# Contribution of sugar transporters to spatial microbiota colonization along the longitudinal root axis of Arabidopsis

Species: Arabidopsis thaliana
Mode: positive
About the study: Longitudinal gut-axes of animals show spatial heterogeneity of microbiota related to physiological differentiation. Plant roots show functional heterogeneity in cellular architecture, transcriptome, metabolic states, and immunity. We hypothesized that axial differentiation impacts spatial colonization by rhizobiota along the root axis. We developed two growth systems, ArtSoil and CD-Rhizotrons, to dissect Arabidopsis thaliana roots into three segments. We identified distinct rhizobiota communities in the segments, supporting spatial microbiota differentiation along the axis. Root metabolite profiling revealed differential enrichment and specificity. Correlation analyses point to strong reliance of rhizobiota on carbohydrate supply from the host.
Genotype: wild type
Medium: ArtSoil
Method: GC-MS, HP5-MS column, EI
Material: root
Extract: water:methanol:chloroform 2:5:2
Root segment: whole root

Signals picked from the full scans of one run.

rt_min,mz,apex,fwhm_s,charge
15.87,132.056,8.9e3,1,-
15.87,232.109,8.8e3,2,-
15.87,213.079,8.7e3,2,-
15.87,84.025,8.2e3,2,-
15.87,128.047,7.9e3,2,-
15.87,89.037,7.7e3,2,-
15.87,170.042,7.6e3,2,-
15.87,142.054,6.3e3,2,-
15.87,188.086,6.2e3,5,-
15.87,185.065,5.7e3,2,-
15.87,216.082,4.8e3,2,-
15.87,101.039,4.7e3,2,-
15.87,184.050,4.5e3,1,-
15.87,127.035,4.4e3,2,-
15.87,187.067,4.1e3,2,-
15.87,114.033,3.7e3,2,-
15.87,241.075,3.5e3,2,-
15.87,63.021,3.0e3,2,-
15.87,438.195,2.7e3,5,-
15.87,261.114,5.2e3,1,-
15.87,203.071,4.3e3,2,-
15.87,174.053,3.0e3,2,-
15.87,230.102,2.7e3,4,-
15.88,143.051,4.1e3,2,-
15.88,157.061,3.1e3,2,-
15.89,383.143,3.8e3,2,1
15.90,290.117,2.7e3,2,-
15.91,207.053,2.8e3,1,-
15.92,308.143,7.5e3,2,-
15.92,437.193,6.0e3,13,-
15.92,78.024,4.7e3,13,-
15.92,146.059,4.6e3,1,-
15.93,73.122,4.8e3,4,-
15.93,361.159,2.0e4,2,1
15.93,243.112,4.9e3,1,-
15.93,323.112,5.3e3,1,-
15.94,338.127,4.9e3,2,1
15.94,249.075,3.7e3,3,-
15.96,307.147,5.0e3,5,-
15.96,277.140,3.1e3,5,-
15.97,262.081,5.3e3,6,-
15.97,273.078,3.2e3,3,-
15.97,322.120,9.5e3,4,-
15.97,207.056,5.0e3,3,-
15.97,261.076,3.4e3,5,-
15.98,103.054,1.1e4,9,-
15.98,117.036,9.7e3,5,-
15.98,129.034,9.3e3,6,-
15.98,205.101,1.5e4,5,-
15.98,319.150,1.4e4,5,1
15.98,306.140,3.6e3,5,-
15.98,345.132,2.7e3,4,-
15.98,189.073,9.9e3,3,1
15.98,219.101,8.7e3,6,-
15.98,331.150,8.5e3,2,-
15.98,157.064,6.1e3,5,-
15.98,133.044,5.7e3,6,-
15.98,305.134,5.6e3,5,-
15.98,249.073,4.2e3,3,-
15.98,231.087,3.8e3,2,-
15.98,321.133,3.2e3,1,-
15.98,220.085,3.1e3,2,-
15.98,203.086,3.1e3,2,-
15.98,163.089,2.7e3,3,-
15.99,169.064,2.2e4,2,1
15.99,271.112,1.7e4,2,1
15.99,243.116,1.6e4,2,1
15.99,129.067,1.3e4,3,-
15.99,191.088,1.1e4,2,1
15.99,221.079,6.2e3,2,-
15.99,133.012,6.2e3,5,-
15.99,332.153,4.5e3,2,-
15.99,143.050,4.4e3,3,1
15.99,229.102,4.3e3,3,-
15.99,147.170,4.0e3,15,-
15.99,245.105,3.1e3,1,-
15.99,203.088,3.2e3,2,-
16.03,355.062,3.1e3,2,-
16.10,245.098,3.7e3,3,-
16.11,117.031,3.8e3,2,-
16.11,345.139,3.4e3,2,-
16.12,393.166,2.2e4,2,1
16.12,205.094,1.5e4,1,-
16.12,129.033,1.4e4,2,-
16.12,343.148,1.2e4,2,1
16.12,189.072,1.1e4,2,-
16.12,419.179,1.1e4,2,1
16.12,243.117,9.8e3,2,1
16.12,206.092,6.8e3,2,-
16.12,612.285,6.5e3,2,1
16.12,177.071,6.3e3,2,1
16.12,230.108,5.7e3,2,-
16.12,215.086,5.2e3,2,-
16.12,317.132,5.1e3,2,-
16.12,220.101,5.0e3,2,-
16.12,203.085,4.6e3,2,-
16.12,150.049,4.6e3,2,-
16.12,81.031,3.6e3,2,-
16.12,271.111,3.5e3,2,-
16.12,135.043,3.1e3,2,-
16.12,436.191,2.8e3,2,-
16.12,127.049,2.7e3,2,-
16.12,392.160,2.7e3,2,-
16.12,331.142,2.7e3,2,-
16.12,131.033,2.0e4,2,1
16.12,293.131,1.2e4,2,1
16.12,143.049,1.1e4,2,1
16.12,223.076,8.9e3,3,-
16.12,157.063,7.1e3,2,-
16.12,134.044,6.8e3,2,-
16.12,130.067,5.9e3,2,-
16.12,190.077,5.7e3,2,-
16.12,417.165,4.9e3,2,1
16.12,304.126,4.6e3,2,-
16.12,441.152,4.6e3,2,1
16.12,161.077,3.7e3,2,1
16.12,151.035,3.5e3,2,-
16.12,309.133,3.4e3,2,-
16.12,307.287,2.9e3,2,-
16.12,392.157,2.8e3,2,-
16.12,456.175,3.4e3,2,-
16.14,359.054,4.1e3,2,-
16.14,279.067,2.7e3,2,-
16.14,503.095,2.3e4,2,1
16.14,415.026,2.0e4,2,1
16.14,400.976,1.6e4,2,1
16.14,266.995,1.2e4,2,-
16.14,326.961,1.2e4,2,1
16.14,295.095,1.0e4,1,1
16.14,460.941,9.5e3,2,1
16.14,324.982,7.9e3,2,1
16.14,489.045,4.2e3,2,1
16.14,535.958,4.0e3,2,-
16.14,339.031,3.9e3,2,-
16.14,474.996,3.4e3,2,1
16.14,248.984,3.1e3,2,1
16.14,268.989,2.8e3,2,-
16.14,458.966,2.7e3,2,-
16.14,577.111,8.2e3,2,1
16.14,534.959,6.9e3,2,-
16.14,398.996,6.6e3,2,1
16.14,518.930,3.1e3,2,-
16.14,284.041,3.1e3,2,-
16.14,532.977,3.0e3,2,1
16.14,536.955,2.9e3,2,-
16.16,217.091,3.3e3,5,-
16.16,131.082,3.0e3,1,-
16.18,78.023,4.1e3,6,-
16.20,78.024,4.0e3,4,-
16.21,252.109,7.0e3,3,1
16.23,327.262,3.5e3,2,-
16.24,117.038,7.9e3,2,-
16.24,129.038,3.9e3,1,-
16.25,187.073,5.5e3,3,-
16.26,117.042,3.9e3,1,-
16.26,341.127,2.9e3,2,-
16.29,169.064,1.8e4,2,1
16.29,271.111,1.4e4,2,1
16.29,243.116,1.3e4,2,1
16.29,74.045,8.5e3,4,-
16.29,191.087,7.0e3,2,1
16.29,103.054,6.8e3,3,1
16.29,117.035,6.7e3,3,1
16.29,131.033,5.4e3,26,-
16.29,78.024,4.6e3,28,-
16.29,189.070,4.0e3,2,-
16.29,216.006,3.1e3,2,-
16.29,129.068,9.7e3,3,-
16.29,129.033,6.9e3,2,-
16.29,331.149,4.9e3,2,-
16.29,204.094,4.3e3,4,-
16.29,133.012,3.9e3,3,-
16.29,134.041,3.1e3,6,-
16.29,229.102,4.0e3,3,-
16.31,205.102,1.1e4,2,1
16.31,157.064,8.7e3,2,1
16.31,89.039,3.3e3,4,-
16.31,262.124,2.7e3,2,-
16.31,328.302,3.5e3,2,-
16.32,327.300,1.3e4,2,1
16.34,357.106,2.7e3,3,1
16.36,392.165,3.6e3,2,1
16.36,290.119,1.3e4,2,1
16.36,305.133,4.4e3,2,-
16.36,292.127,4.0e3,2,-
16.36,133.062,3.9e3,1,-
16.37,217.088,1.4e4,1,1
16.37,316.135,1.5e4,2,1
16.37,301.111,5.8e3,2,-
16.37,202.064,5.6e3,2,-
16.41,217.093,3.6e3,2,-
16.42,204.094,5.2e3,3,-
16.45,217.096,3.8e3,2,-
16.50,72.041,2.7e3,2,-
16.52,319.149,1.6e4,2,1
16.52,217.099,5.9e3,5,-
16.52,205.101,4.9e3,4,-
16.52,157.064,3.5e3,4,-
16.52,129.069,3.4e3,4,-
16.52,117.035,2.9e3,4,-
